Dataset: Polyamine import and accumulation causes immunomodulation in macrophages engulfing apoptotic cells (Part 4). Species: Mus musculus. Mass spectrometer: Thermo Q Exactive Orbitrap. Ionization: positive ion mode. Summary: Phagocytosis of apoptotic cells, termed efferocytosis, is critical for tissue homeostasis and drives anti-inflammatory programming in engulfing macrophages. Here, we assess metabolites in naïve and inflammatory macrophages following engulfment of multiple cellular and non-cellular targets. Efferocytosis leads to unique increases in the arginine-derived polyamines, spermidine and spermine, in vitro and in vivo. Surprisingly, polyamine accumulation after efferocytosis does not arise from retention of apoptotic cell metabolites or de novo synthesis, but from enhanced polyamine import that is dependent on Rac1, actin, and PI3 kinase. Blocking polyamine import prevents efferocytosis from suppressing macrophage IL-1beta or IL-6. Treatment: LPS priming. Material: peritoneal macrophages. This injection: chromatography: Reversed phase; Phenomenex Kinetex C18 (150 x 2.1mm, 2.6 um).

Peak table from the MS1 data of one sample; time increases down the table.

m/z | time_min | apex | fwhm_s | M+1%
113.035 | 0.04 | 5.5e4 | 2 | -
111.024 | 0.04 | 4.8e4 | 2 | -
124.039 | 0.05 | 1.2e5 | 4 | -
83.086 | 0.05 | 4.7e4 | 5 | -
82.066 | 0.05 | 4.7e4 | 3 | -
154.097 | 0.05 | 4.3e4 | 3 | -
147.990 | 0.06 | 5.3e4 | 5 | -
291.998 | 0.06 | 5.4e4 | 3 | -
151.075 | 0.08 | 5.3e4 | 4 | -
170.081 | 0.09 | 4.4e4 | 2 | -
139.098 | 0.09 | 5.6e4 | 8 | -
225.131 | 0.09 | 5.3e4 | 4 | -
145.086 | 0.09 | 5.2e4 | 2 | -
135.530 | 0.10 | 5.9e4 | 3 | -
275.888 | 0.10 | 5.3e4 | 3 | -
115.123 | 0.10 | 4.9e4 | 5 | -
98.016 | 0.10 | 4.6e4 | 4 | -
104.529 | 0.11 | 5.7e4 | 4 | -
125.972 | 0.11 | 5.3e4 | 2 | -
113.961 | 0.13 | 8.1e4 | 4 | -
113.007 | 0.13 | 5.9e4 | 7 | -
153.055 | 0.13 | 5.9e4 | 3 | -
201.018 | 0.13 | 5.9e4 | 7 | -
156.138 | 0.13 | 5.5e4 | 5 | -
98.962 | 0.13 | 4.5e4 | 1 | -
102.038 | 0.13 | 4.2e4 | 4 | -
139.123 | 0.14 | 5.9e4 | 4 | -
176.952 | 0.14 | 4.8e4 | 4 | -
339.903 | 0.14 | 5.2e4 | 4 | -
170.081 | 0.14 | 5.0e4 | 4 | -
112.520 | 0.15 | 7.0e4 | 8 | -
197.117 | 0.15 | 5.7e4 | 8 | -
380.929 | 0.15 | 5.3e4 | 7 | -
135.530 | 0.15 | 4.9e4 | 2 | -
249.938 | 0.15 | 4.4e4 | 7 | -
124.039 | 0.15 | 1.4e5 | 7 | -
110.016 | 0.15 | 1.3e5 | 8 | -
288.918 | 0.15 | 8.4e4 | 13 | -
141.953 | 0.15 | 7.7e4 | 16 | -
140.070 | 0.15 | 6.9e4 | 5 | -
111.024 | 0.15 | 6.3e4 | 6 | -
178.086 | 0.15 | 6.0e4 | 8 | -
184.989 | 0.15 | 6.0e4 | 4 | -
168.990 | 0.15 | 5.5e4 | 5 | -
130.123 | 0.15 | 5.1e4 | 3 | -
186.112 | 0.15 | 5.0e4 | 3 | -
248.900 | 0.16 | 8.2e4 | 13 | -
119.086 | 0.16 | 6.4e4 | 4 | -
113.968 | 0.16 | 6.4e4 | 4 | -
200.991 | 0.16 | 6.0e4 | 3 | -
211.940 | 0.16 | 5.7e4 | 3 | -
175.107 | 0.16 | 5.3e4 | 2 | -
214.987 | 0.16 | 5.3e4 | 3 | -
225.131 | 0.17 | 5.2e4 | 4 | -
175.090 | 0.17 | 4.6e4 | 4 | -
129.054 | 0.18 | 5.9e4 | 3 | -
120.024 | 0.19 | 1.7e5 | 16 | -
234.006 | 0.19 | 6.1e4 | 4 | -
187.107 | 0.19 | 5.3e4 | 4 | -
145.086 | 0.19 | 7.2e4 | 5 | -
156.065 | 0.19 | 5.3e4 | 4 | -
191.962 | 0.19 | 5.2e4 | 4 | -
202.143 | 0.19 | 5.0e4 | 6 | -
74.024 | 0.19 | 4.8e4 | 3 | -
115.123 | 0.19 | 4.7e4 | 4 | -
110.025 | 0.20 | 6.4e4 | 9 | -
104.529 | 0.20 | 5.4e4 | 5 | -
73.066 | 0.20 | 5.9e4 | 6 | -
178.975 | 0.20 | 5.9e4 | 9 | -
213.112 | 0.21 | 4.9e4 | 2 | -
129.054 | 0.21 | 4.7e4 | 4 | -
110.017 | 0.21 | 1.4e5 | 10 | -
117.028 | 0.21 | 7.8e4 | 13 | -
132.531 | 0.21 | 7.7e4 | 22 | -
201.018 | 0.21 | 6.7e4 | 5 | -
128.046 | 0.21 | 6.7e4 | 7 | -
111.044 | 0.21 | 5.3e4 | 7 | -
187.964 | 0.21 | 5.2e4 | 5 | -
182.977 | 0.22 | 1.5e5 | 9 | -
186.018 | 0.22 | 7.0e4 | 23 | -
157.988 | 0.22 | 6.8e4 | 4 | -
80.949 | 0.22 | 5.4e4 | 6 | -
201.972 | 0.22 | 5.2e4 | 4 | -
134.071 | 0.22 | 4.8e4 | 2 | -
124.039 | 0.23 | 1.4e5 | 6 | -
149.023 | 0.23 | 7.5e4 | 30 | -
291.998 | 0.23 | 6.9e4 | 8 | -
113.035 | 0.23 | 5.8e4 | 3 | -
140.070 | 0.23 | 5.8e4 | 2 | -
142.061 | 0.23 | 5.5e4 | 8 | -
156.138 | 0.23 | 6.1e4 | 9 | -
339.903 | 0.23 | 5.7e4 | 10 | -
141.055 | 0.23 | 5.5e4 | 2 | -
234.005 | 0.24 | 6.1e4 | 9 | -
101.528 | 0.24 | 5.7e4 | 10 | -
91.505 | 0.25 | 6.1e4 | 8 | -
85.060 | 0.25 | 4.6e4 | 1 | -
156.984 | 0.25 | 7.1e4 | 31 | -
100.014 | 0.26 | 4.9e4 | 4 | -
181.014 | 0.28 | 4.6e4 | 2 | -
111.024 | 0.28 | 5.1e4 | 3 | -
175.090 | 0.29 | 4.5e4 | 2 | -
230.889 | 0.29 | 4.2e4 | 2 | -
168.989 | 0.29 | 5.5e4 | 6 | -
154.097 | 0.30 | 5.6e4 | 3 | -
147.989 | 0.30 | 5.3e4 | 6 | -
95.523 | 0.30 | 5.3e4 | 3 | -
173.128 | 0.30 | 4.6e4 | 3 | -
277.933 | 0.30 | 7.3e4 | 24 | -
201.018 | 0.30 | 6.6e4 | 2 | -
141.102 | 0.30 | 6.1e4 | 10 | -
137.096 | 0.30 | 5.9e4 | 12 | -
137.082 | 0.31 | 7.6e4 | 12 | -
224.988 | 0.31 | 5.6e4 | 5 | -
129.958 | 0.31 | 5.4e4 | 4 | -
197.117 | 0.31 | 5.1e4 | 6 | -
173.081 | 0.31 | 5.0e4 | 2 | -
80.948 | 0.31 | 5.0e4 | 4 | -
75.064 | 0.31 | 4.9e4 | 4 | -
85.060 | 0.31 | 4.8e4 | 6 | -
313.927 | 0.31 | 4.6e4 | 3 | -
110.016 | 0.32 | 1.3e5 | 5 | -
227.163 | 0.32 | 4.7e4 | 4 | -
316.914 | 0.32 | 7.3e4 | 15 | -
113.968 | 0.32 | 6.8e4 | 3 | -
186.112 | 0.32 | 6.3e4 | 8 | -
73.066 | 0.32 | 5.9e4 | 6 | -
331.914 | 0.32 | 5.7e4 | 5 | -
260.923 | 0.32 | 5.6e4 | 4 | -
159.076 | 0.32 | 5.6e4 | 20 | -
174.976 | 0.32 | 5.5e4 | 6 | -
178.975 | 0.32 | 5.4e4 | 7 | -
121.101 | 0.32 | 5.1e4 | 2 | -
85.051 | 0.32 | 4.7e4 | 3 | -
90.009 | 0.33 | 1.1e5 | 19 | -
157.988 | 0.33 | 6.4e4 | 5 | -
104.046 | 0.33 | 5.8e4 | 3 | -
187.132 | 0.33 | 5.2e4 | 7 | -
91.025 | 0.33 | 5.1e4 | 2 | -
139.098 | 0.33 | 4.9e4 | 6 | -
109.065 | 0.34 | 4.9e4 | 3 | -
129.055 | 0.35 | 6.9e4 | 4 | -
119.086 | 0.35 | 5.5e4 | 4 | -
135.530 | 0.36 | 7.2e4 | 7 | -
110.017 | 0.37 | 1.3e5 | 10 | -
117.102 | 0.37 | 6.3e4 | 13 | -
104.529 | 0.37 | 6.2e4 | 12 | -
288.918 | 0.37 | 6.0e4 | 5 | -
166.991 | 0.37 | 5.5e4 | 2 | -
113.007 | 0.37 | 7.0e4 | 2 | -
201.018 | 0.37 | 6.7e4 | 8 | -
330.915 | 0.37 | 6.4e4 | 7 | -
185.117 | 0.37 | 5.3e4 | 4 | -
80.949 | 0.37 | 5.1e4 | 1 | -
153.077 | 0.38 | 6.4e4 | 28 | -
225.131 | 0.38 | 5.9e4 | 6 | -
113.968 | 0.39 | 7.2e4 | 4 | -
145.954 | 0.39 | 6.4e4 | 13 | -
170.081 | 0.39 | 5.4e4 | 6 | -
117.935 | 0.39 | 5.4e4 | 7 | -
75.064 | 0.39 | 5.3e4 | 3 | -
83.086 | 0.39 | 5.3e4 | 5 | -
121.101 | 0.39 | 5.0e4 | 2 | -
141.952 | 0.39 | 6.8e4 | 9 | -
69.071 | 0.39 | 5.4e4 | 4 | -
142.061 | 0.39 | 5.4e4 | 8 | -
131.090 | 0.39 | 5.4e4 | 2 | -
175.107 | 0.40 | 6.3e4 | 4 | -
331.914 | 0.40 | 7.0e4 | 8 | -
128.046 | 0.40 | 5.9e4 | 8 | -
380.929 | 0.40 | 5.7e4 | 4 | -
147.989 | 0.40 | 5.7e4 | 7 | -
230.889 | 0.41 | 5.7e4 | 5 | -
158.129 | 0.41 | 4.8e4 | 2 | -
187.963 | 0.42 | 6.4e4 | 8 | -
184.989 | 0.42 | 5.1e4 | 2 | -
172.133 | 0.42 | 5.2e4 | 3 | -
220.934 | 0.42 | 4.9e4 | 3 | -
90.009 | 0.43 | 1.1e5 | 9 | -
120.024 | 0.44 | 1.4e5 | 13 | -
137.096 | 0.44 | 6.4e4 | 3 | -
82.066 | 0.44 | 5.2e4 | 8 | -
109.065 | 0.44 | 5.1e4 | 8 | -
156.065 | 0.44 | 4.7e4 | 1 | -
98.516 | 0.44 | 8.4e4 | 8 | -
151.075 | 0.44 | 6.5e4 | 10 | -
145.086 | 0.45 | 6.9e4 | 14 | -
112.520 | 0.45 | 7.8e4 | 8 | -
140.032 | 0.45 | 5.1e4 | 3 | -
154.086 | 0.45 | 4.7e4 | 2 | -
200.128 | 0.45 | 4.3e4 | 4 | -
173.117 | 0.46 | 8.1e4 | 17 | -
111.067 | 0.46 | 7.5e4 | 5 | -
159.101 | 0.46 | 7.0e4 | 11 | -
74.024 | 0.47 | 5.6e4 | 4 | -
160.116 | 0.47 | 5.1e4 | 3 | -
113.961 | 0.47 | 7.6e4 | 17 | -
201.972 | 0.48 | 5.6e4 | 3 | -
116.082 | 0.49 | 6.8e4 | 23 | -
110.017 | 0.49 | 1.3e5 | 9 | -
136.112 | 0.49 | 6.1e4 | 5 | -
97.065 | 0.49 | 6.0e4 | 18 | -
142.061 | 0.49 | 5.9e4 | 5 | -
129.055 | 0.49 | 5.6e4 | 5 | -
80.949 | 0.49 | 5.4e4 | 7 | -
175.107 | 0.49 | 5.3e4 | 4 | -
69.071 | 0.49 | 5.2e4 | 1 | -
144.138 | 0.49 | 5.1e4 | 7 | -
86.084 | 0.49 | 4.8e4 | 2 | -
85.060 | 0.50 | 5.6e4 | 7 | -
288.918 | 0.50 | 5.2e4 | 3 | -
113.968 | 0.51 | 7.7e4 | 2 | -
179.063 | 0.51 | 6.7e4 | 15 | -
303.920 | 0.53 | 7.6e4 | 12 | -
137.082 | 0.54 | 7.5e4 | 10 | -
138.055 | 0.56 | 7.0e4 | 25 | -
119.086 | 0.56 | 5.9e4 | 7 | -
232.997 | 0.56 | 5.3e4 | 1 | -
90.009 | 0.56 | 1.5e5 | 2 | -
202.143 | 0.56 | 5.9e4 | 5 | -
109.524 | 0.57 | 1.7e5 | 4 | -
130.533 | 0.57 | 1.7e5 | 5 | -
103.509 | 0.57 | 1.5e5 | 3 | -
120.015 | 0.57 | 1.3e5 | 4 | -
267.042 | 0.57 | 1.3e5 | 4 | -
131.070 | 0.57 | 5.8e4 | 7 | -
99.011 | 0.57 | 2.6e5 | 3 | -
396.902 | 0.57 | 2.0e5 | 2 | -
113.968 | 0.57 | 1.5e5 | 5 | -
113.961 | 0.57 | 1.5e5 | 2 | -
135.530 | 0.57 | 1.1e5 | 3 | -
183.982 | 0.57 | 1.1e5 | 2 | -
105.520 | 0.57 | 1.1e5 | 3 | -
98.017 | 0.57 | 1.1e5 | 3 | -
115.980 | 0.57 | 1.0e5 | 3 | -
187.964 | 0.57 | 1.0e5 | 4 | -
234.005 | 0.57 | 7.9e4 | 6 | -
312.942 | 0.58 | 1.0e6 | 2 | -
155.993 | 0.58 | 1.0e6 | 3 | -
139.963 | 0.58 | 9.7e5 | 4 | -
224.011 | 0.58 | 9.1e5 | 4 | -
116.002 | 0.58 | 8.2e5 | 3 | -
157.974 | 0.58 | 7.3e5 | 3 | -
77.999 | 0.58 | 6.7e5 | 4 | -
115.017 | 0.58 | 6.5e5 | 3 | -
129.979 | 0.58 | 6.4e5 | 3 | -
94.546 | 0.58 | 6.2e5 | 1 | -
84.960 | 0.58 | 5.5e5 | 3 | -
212.011 | 0.58 | 4.9e5 | 4 | -
99.013 | 0.58 | 4.6e5 | 4 | -
305.899 | 0.58 | 4.6e5 | 2 | -
114.964 | 0.58 | 4.5e5 | 4 | -
155.990 | 0.58 | 4.5e5 | 3 | -
162.007 | 0.58 | 4.4e5 | 3 | -
110.519 | 0.58 | 4.3e5 | 3 | -
289.926 | 0.58 | 4.1e5 | 2 | -
318.886 | 0.58 | 4.0e5 | 2 | -
72.938 | 0.58 | 3.9e5 | 3 | -
87.005 | 0.58 | 3.6e5 | 4 | -
183.985 | 0.58 | 3.4e5 | 2 | -
107.031 | 0.58 | 3.4e5 | 3 | -
417.845 | 0.58 | 3.1e5 | 1 | -
255.944 | 0.58 | 3.0e5 | 2 | -
142.959 | 0.58 | 2.8e5 | 4 | -
171.005 | 0.58 | 2.8e5 | 3 | -
155.012 | 0.58 | 2.8e5 | 3 | -
302.913 | 0.58 | 2.5e5 | 2 | -
285.892 | 0.58 | 2.4e5 | 2 | -
197.000 | 0.58 | 2.3e5 | 5 | -
116.036 | 0.58 | 2.2e5 | 2 | -
90.009 | 0.58 | 2.2e5 | 1 | -
326.919 | 0.58 | 2.2e5 | 2 | -
188.000 | 0.58 | 2.2e5 | 4 | -
248.900 | 0.58 | 2.1e5 | 2 | -
154.997 | 0.58 | 2.0e5 | 3 | -
230.889 | 0.58 | 2.0e5 | 2 | -
88.510 | 0.58 | 2.0e5 | 3 | -
118.943 | 0.58 | 2.0e5 | 3 | -
276.026 | 0.58 | 2.0e5 | 3 | -
154.984 | 0.58 | 1.8e5 | 2 | -
107.518 | 0.58 | 1.8e5 | 2 | -
154.995 | 0.58 | 1.7e5 | 4 | -
101.528 | 0.58 | 1.7e5 | 4 | -
132.975 | 0.58 | 1.6e5 | 3 | -
339.903 | 0.58 | 1.6e5 | 3 | -
269.920 | 0.58 | 1.6e5 | 2 | -
355.875 | 0.58 | 1.6e5 | 4 | -
132.977 | 0.58 | 1.5e5 | 4 | -
117.028 | 0.58 | 1.5e5 | 2 | -
113.960 | 0.58 | 1.5e5 | 3 | -
202.974 | 0.58 | 1.4e5 | 4 | -
316.914 | 0.58 | 1.4e5 | 2 | -
95.523 | 0.58 | 1.4e5 | 3 | -
155.987 | 0.58 | 1.4e5 | 3 | -
147.990 | 0.58 | 1.3e5 | 2 | -
300.920 | 0.58 | 1.3e5 | 3 | -
119.025 | 0.58 | 1.3e5 | 3 | -
113.007 | 0.58 | 1.2e5 | 3 | -
196.039 | 0.58 | 1.2e5 | 3 | -
314.848 | 0.58 | 1.1e5 | 4 | -
104.529 | 0.58 | 1.1e5 | 2 | -
201.018 | 0.58 | 1.0e5 | 3 | -
156.984 | 0.58 | 1.0e5 | 2 | -
173.984 | 0.58 | 9.7e4 | 4 | -
119.037 | 0.58 | 9.4e4 | 2 | -
129.958 | 0.58 | 9.3e4 | 3 | -
359.817 | 0.58 | 9.2e4 | 1 | -
295.870 | 0.58 | 9.0e4 | 2 | -
291.998 | 0.58 | 8.6e4 | 15 | -
331.914 | 0.58 | 8.4e4 | 3 | -
178.975 | 0.58 | 7.4e4 | 9 | -
185.023 | 0.58 | 7.8e5 | 3 | -
177.007 | 0.58 | 7.5e5 | 2 | -
208.039 | 0.58 | 6.5e5 | 3 | -
102.971 | 0.58 | 5.2e5 | 3 | -
169.046 | 0.58 | 4.8e5 | 2 | -
120.981 | 0.58 | 3.4e5 | 3 | -
296.964 | 0.58 | 3.2e5 | 1 | -
255.938 | 0.58 | 3.1e5 | 2 | -
257.976 | 0.58 | 2.1e5 | 2 | -
71.030 | 0.58 | 1.7e5 | 2 | -
90.948 | 0.58 | 1.6e5 | 5 | -
280.992 | 0.58 | 1.6e5 | 2 | -
380.929 | 0.58 | 1.5e5 | 2 | -
91.025 | 0.58 | 1.5e5 | 2 | -
253.010 | 0.58 | 1.3e5 | 2 | -
186.018 | 0.58 | 1.0e5 | 3 | -
91.524 | 0.58 | 9.9e4 | 2 | -
168.010 | 0.58 | 9.7e4 | 1 | -
160.964 | 0.58 | 8.0e4 | 33 | -
343.144 | 0.59 | 1.3e6 | 2 | 23
229.098 | 0.59 | 1.2e6 | 2 | 32
161.029 | 0.59 | 3.5e5 | 2 | -
91.543 | 0.59 | 3.2e5 | 3 | -
239.966 | 0.59 | 1.9e5 | 2 | -
94.546 | 0.59 | 1.1e6 | 2 | -
152.036 | 0.59 | 8.5e5 | 2 | -
141.051 | 0.59 | 8.4e5 | 3 | 13
100.025 | 0.59 | 7.6e5 | 2 | -
83.536 | 0.59 | 7.2e5 | 3 | -
164.067 | 0.59 | 6.3e5 | 2 | -
73.532 | 0.59 | 5.8e5 | 3 | -
94.547 | 0.59 | 5.8e5 | 2 | -
124.041 | 0.59 | 4.2e5 | 2 | -
82.014 | 0.59 | 2.9e5 | 2 | -
192.061 | 0.59 | 2.9e5 | 2 | -
118.035 | 0.59 | 2.4e5 | 3 | -
91.028 | 0.60 | 7.4e5 | 4 | -
209.946 | 0.60 | 5.8e5 | 5 | -
104.031 | 0.60 | 3.6e5 | 3 | -
114.559 | 0.60 | 2.5e5 | 2 | -
298.877 | 0.60 | 2.1e5 | 3 | -
168.919 | 0.60 | 1.8e5 | 3 | -
133.097 | 0.60 | 1.4e5 | 1 | -
107.529 | 0.60 | 9.7e4 | 2 | -
152.947 | 0.60 | 1.3e6 | 2 | -
272.943 | 0.60 | 1.2e6 | 2 | 16
236.906 | 0.60 | 1.1e6 | 2 | -
204.957 | 0.60 | 9.5e5 | 2 | -
70.013 | 0.60 | 7.8e5 | 3 | -
340.931 | 0.60 | 6.6e5 | 2 | -
203.223 | 0.60 | 6.2e5 | 2 | -
92.523 | 0.60 | 2.8e5 | 3 | -
147.113 | 0.60 | 2.6e5 | 2 | -
253.909 | 0.60 | 2.3e5 | 1 | -
102.533 | 0.60 | 2.3e5 | 3 | -
282.904 | 0.60 | 1.7e5 | 1 | -
696.844 | 0.61 | 1.2e6 | 2 | -
764.832 | 0.61 | 1.0e6 | 1 | -
372.881 | 0.61 | 9.0e5 | 2 | -
440.868 | 0.61 | 8.9e5 | 2 | -
129.139 | 0.61 | 8.5e5 | 2 | -
111.541 | 0.61 | 8.3e5 | 1 | -
132.987 | 0.61 | 7.6e5 | 3 | -
126.103 | 0.61 | 7.3e5 | 4 | -
170.957 | 0.61 | 7.1e5 | 2 | -
100.033 | 0.61 | 6.5e5 | 2 | -
835.828 | 0.61 | 6.3e5 | 1 | -
576.843 | 0.61 | 6.0e5 | 2 | -
408.918 | 0.61 | 5.9e5 | 2 | -
508.856 | 0.61 | 5.4e5 | 2 | -
476.905 | 0.61 | 5.0e5 | 1 | -
544.893 | 0.61 | 3.8e5 | 1 | -
95.061 | 0.61 | 3.7e5 | 3 | -
712.817 | 0.61 | 3.5e5 | 1 | -
644.830 | 0.61 | 3.1e5 | 2 | -
108.537 | 0.61 | 2.9e5 | 1 | -
261.961 | 0.61 | 2.9e5 | 2 | -
113.036 | 0.61 | 2.8e5 | 3 | -
89.108 | 0.61 | 2.7e5 | 2 | -
780.805 | 0.61 | 2.7e5 | 1 | -
270.977 | 0.61 | 2.6e5 | 2 | -
83.062 | 0.61 | 2.5e5 | 2 | -
120.987 | 0.61 | 2.3e5 | 2 | -
103.123 | 0.61 | 1.9e5 | 2 | -
699.852 | 0.61 | 8.4e5 | 1 | -
631.866 | 0.61 | 7.8e5 | 1 | -
767.840 | 0.61 | 7.5e5 | 1 | -
733.846 | 0.61 | 7.1e5 | 1 | -
801.833 | 0.61 | 6.1e5 | 1 | -
